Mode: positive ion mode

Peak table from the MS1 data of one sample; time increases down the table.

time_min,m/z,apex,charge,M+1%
16.08,520.509,1.6e1,-,-
16.09,406.340,2.4e1,-,-
16.09,629.591,1.9e1,-,-
16.09,182.196,1.8e1,-,-
16.09,663.649,1.8e1,-,-
16.09,142.991,1.3e1,-,-
16.09,671.649,1.3e1,-,-
16.09,544.488,1.2e1,-,-
16.09,716.697,1.1e1,-,-
16.10,638.662,3.7e1,-,-
16.10,111.524,3.2e1,-,-
16.10,607.610,2.6e1,-,-
16.10,704.702,2.0e1,-,-
16.10,559.517,1.4e1,-,-
16.10,670.624,1.4e1,-,-
16.10,928.248,1.3e1,-,-
16.10,495.485,1.2e1,-,-
16.11,524.530,3.1e1,-,-
16.11,602.568,2.9e1,-,-
16.11,644.626,2.3e1,-,-
16.11,663.468,1.0e1,-,-
16.11,142.100,6.1e0,-,-
16.12,590.574,3.5e1,-,-
16.12,570.614,1.5e1,-,-
16.12,665.691,1.3e1,-,-
16.12,499.518,8.1e0,-,-
16.13,496.486,2.1e1,-,-
16.13,658.646,1.9e1,-,-
16.13,101.507,1.3e1,-,-
16.13,642.616,2.0e1,-,-
16.13,586.527,2.0e1,-,-
16.13,710.660,1.4e1,-,-
16.14,562.541,3.3e1,-,-
16.14,595.603,2.9e1,-,-
16.14,101.010,9.1e0,-,-
16.15,636.640,3.3e1,-,-
16.15,674.669,2.6e1,-,-
16.16,588.559,2.9e1,-,-
16.17,111.523,3.2e1,-,-
16.17,524.518,3.1e1,-,-
16.17,141.991,2.8e1,-,-
16.17,569.571,1.7e1,-,-
16.17,157.081,1.5e1,-,-
16.18,538.536,3.8e1,1,48
16.18,522.514,2.0e1,-,-
16.18,559.507,1.4e1,-,-
16.18,509.489,1.3e1,-,-
16.18,149.021,1.1e1,-,-
16.19,616.588,3.5e1,-,-
16.19,596.616,3.3e1,-,-
16.19,140.996,3.1e1,-,-
16.19,577.553,2.5e1,-,-
16.19,518.466,1.7e1,-,-
16.19,684.637,1.3e1,-,-
16.19,744.742,7.1e0,-,-
16.19,550.543,3.7e1,-,-
16.19,672.656,2.5e1,-,-
16.19,406.342,2.2e1,-,-
16.19,534.509,2.0e1,-,-
16.19,570.601,1.9e1,-,-
16.19,681.702,1.3e1,-,-
16.20,554.575,3.7e1,-,-
16.20,494.474,1.5e1,-,-
16.20,438.402,1.1e1,-,-
16.21,590.574,3.4e1,-,-
16.22,646.635,2.8e1,-,-
16.22,649.640,2.7e1,-,-
16.22,504.467,8.1e0,-,-
16.23,609.608,3.2e1,-,-
16.23,453.792,1.5e1,-,-
16.23,136.025,1.2e1,-,-
16.23,533.491,1.2e1,-,-
16.23,112.091,8.7e0,-,-
16.24,526.532,2.4e1,-,-
16.24,579.568,2.2e1,-,-
16.24,510.497,2.1e1,-,-
16.24,551.538,1.8e1,-,-
16.24,570.466,1.5e1,-,-
16.24,675.645,1.4e1,-,-
16.24,660.638,2.5e1,-,-
16.24,633.157,2.0e1,-,-
16.24,496.476,1.5e1,-,-
16.24,102.073,1.0e1,-,-
16.25,663.649,2.1e1,-,-
16.25,637.622,1.9e1,-,-
16.25,716.694,1.3e1,-,-
16.26,576.546,3.4e1,-,-
16.26,522.506,2.3e1,-,-
16.27,588.548,3.1e1,-,-
16.27,633.609,2.9e1,-,-
16.27,111.520,2.7e1,-,-
16.27,186.983,1.9e1,-,-
16.27,717.658,9.4e0,-,-
16.27,149.935,8.1e0,-,-
16.28,566.563,3.7e1,-,-
16.28,536.518,2.8e1,-,-
16.28,615.550,1.6e1,-,-
16.28,557.488,9.1e0,-,-
16.29,646.640,3.2e1,-,-
16.29,103.959,2.7e1,-,-
16.29,336.332,2.3e1,-,-
16.30,650.667,3.1e1,-,-
16.30,595.600,2.3e1,-,-
16.30,182.190,2.0e1,-,-
16.30,551.528,1.9e1,-,-
16.30,698.666,1.6e1,-,-
16.30,553.559,1.6e1,-,-
16.30,714.694,1.5e1,-,-
16.30,545.479,1.4e1,-,-
16.30,101.011,1.0e1,-,-
16.30,735.758,8.1e0,-,-
16.30,718.724,1.8e1,-,-
16.30,136.021,1.7e1,-,-
16.30,799.684,1.5e1,-,-
16.30,157.088,1.3e1,-,-
16.30,489.412,7.1e0,-,-
16.31,184.989,3.7e1,-,-
16.31,621.623,2.9e1,-,-
16.31,524.528,2.3e1,-,-
16.31,659.626,2.1e1,-,-
16.31,508.505,1.7e1,-,-
16.31,145.961,1.5e1,-,-
16.31,710.666,1.2e1,-,-
16.32,591.568,2.7e1,-,-
16.32,560.531,2.1e1,-,-
16.32,927.263,1.3e1,-,-
16.32,720.749,9.1e0,-,-
16.33,103.957,2.2e1,-,-
16.33,549.512,2.1e1,-,-
16.33,228.192,7.1e0,-,-
16.33,101.506,5.6e0,-,-
16.34,662.655,3.0e1,-,-
16.34,534.511,2.5e1,-,-
16.34,623.637,2.2e1,-,-
16.34,656.620,2.2e1,-,-
16.34,496.493,1.9e1,-,-
16.34,112.515,1.2e1,-,-
16.34,691.723,1.1e1,-,-
16.35,605.581,2.9e1,-,-
16.35,630.598,2.8e1,-,-
16.35,574.541,1.8e1,-,-
16.35,525.513,1.8e1,-,-
16.35,470.463,1.2e1,-,-
16.35,112.091,1.1e1,-,-
16.35,536.517,2.9e1,-,-
16.35,273.178,2.8e1,-,-
16.35,526.522,2.7e1,-,-
16.35,657.612,1.8e1,-,-
16.35,523.502,1.6e1,-,-
16.35,600.572,1.4e1,-,-
16.35,468.440,1.4e1,-,-
16.36,619.618,2.5e1,-,-
16.36,339.347,1.8e1,-,-
16.36,677.653,1.6e1,-,-
16.36,502.445,1.1e1,-,-
16.36,825.703,8.1e0,-,-
16.37,636.647,3.6e1,-,-
16.37,678.680,2.3e1,-,-
16.37,223.999,1.5e1,-,-
16.37,477.422,1.0e1,-,-
16.38,690.691,2.5e1,-,-
16.38,141.986,1.7e1,-,-
16.38,171.159,1.3e1,-,-
16.38,832.653,9.1e0,-,-
16.39,544.493,1.3e1,-,-
16.39,355.287,1.2e1,-,-
16.39,129.992,6.8e0,-,-
16.40,243.889,2.2e1,-,-
16.40,512.519,2.2e1,-,-
16.40,628.599,1.7e1,-,-
16.40,544.468,7.1e0,-,-
16.40,755.677,6.1e0,-,-
16.40,105.960,1.7e1,-,-
16.40,217.113,1.7e1,-,-
16.41,391.295,1.3e1,-,-
16.41,186.993,1.3e1,-,-
16.41,740.683,8.1e0,-,-
16.42,578.560,3.5e1,-,-
16.42,632.604,3.1e1,-,-
16.42,596.616,3.1e1,-,-
16.42,531.406,2.1e1,-,-
16.42,623.620,1.9e1,-,-
16.42,392.281,6.1e0,-,-
16.43,606.597,3.7e1,-,-
16.43,567.567,2.9e1,-,-
16.43,602.575,2.2e1,-,-
16.43,705.659,1.7e1,-,-
16.43,393.306,1.1e1,-,-
16.44,608.616,3.8e1,-,-
16.44,636.638,3.6e1,-,-
16.44,102.129,3.1e1,-,-
16.44,143.962,3.0e1,-,-
16.44,554.583,3.0e1,-,-
16.44,570.598,1.7e1,-,-
16.44,182.969,1.6e1,-,-
16.44,638.239,1.2e1,-,-
16.45,540.551,2.9e1,-,-
16.45,610.641,2.8e1,-,-
16.45,273.174,2.6e1,-,-
16.45,553.549,1.7e1,-,-
